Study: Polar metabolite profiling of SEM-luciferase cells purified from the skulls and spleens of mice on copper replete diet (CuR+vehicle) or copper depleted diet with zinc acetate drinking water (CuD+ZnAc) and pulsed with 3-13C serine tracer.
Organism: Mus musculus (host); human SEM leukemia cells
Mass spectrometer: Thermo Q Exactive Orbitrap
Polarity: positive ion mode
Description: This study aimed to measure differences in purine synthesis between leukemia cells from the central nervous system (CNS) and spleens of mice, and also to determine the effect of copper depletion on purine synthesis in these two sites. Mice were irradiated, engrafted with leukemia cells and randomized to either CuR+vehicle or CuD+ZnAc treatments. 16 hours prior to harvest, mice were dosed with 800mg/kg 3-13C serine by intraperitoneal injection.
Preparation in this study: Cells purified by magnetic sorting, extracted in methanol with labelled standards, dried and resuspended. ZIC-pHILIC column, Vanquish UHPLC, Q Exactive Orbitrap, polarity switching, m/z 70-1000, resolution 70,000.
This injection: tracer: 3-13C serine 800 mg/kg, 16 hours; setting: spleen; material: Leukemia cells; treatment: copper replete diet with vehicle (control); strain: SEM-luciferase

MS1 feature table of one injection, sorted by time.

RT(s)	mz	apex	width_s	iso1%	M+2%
383	250.172	1.8e5	60	-	-
384	161.091	3.5e5	15	-	-
385	369.022	1.3e5	22	-	-
385	783.540	1.0e5	10	-	-
386	197.137	1.8e5	28	-	-
386	133.079	1.1e5	31	-	-
386	131.085	1.1e5	7	-	-
388	140.081	4.1e5	9	-	-
388	329.034	2.3e5	20	-	-
388	189.086	1.9e5	22	-	-
388	173.091	1.9e5	24	-	-
388	113.071	1.6e5	77	-	-
388	165.087	1.6e5	14	-	-
388	156.075	1.6e5	10	-	-
388	163.097	1.5e5	10	-	-
388	445.952	1.5e5	14	-	-
388	209.011	1.1e5	24	-	-
389	458.281	3.5e5	123	-	-
389	255.003	1.9e5	59	-	-
389	254.102	1.9e5	81	-	-
389	330.250	1.3e5	53	-	-
389	186.112	1.3e5	9	-	-
389	299.150	1.2e5	10	-	-
389	350.141	1.1e5	17	-	-
390	174.997	3.2e5	47	-	-
390	227.180	2.9e5	113	-	-
390	236.993	2.7e5	72	-	-
390	432.363	1.7e5	67	-	-
390	156.138	1.6e5	74	-	-
390	156.987	1.3e5	24	-	-
390	198.075	1.3e5	15	-	-
390	162.105	1.0e5	10	-	-
390	456.891	1.0e5	14	-	-
390	124.112	8.6e4	17	-	-
391	97.076	4.4e5	20	-	-
391	294.072	1.5e5	50	-	-
391	115.050	1.3e5	24	-	-
391	213.121	1.2e5	19	-	-
391	384.291	1.0e5	30	-	-
392	191.142	1.0e5	24	-	-
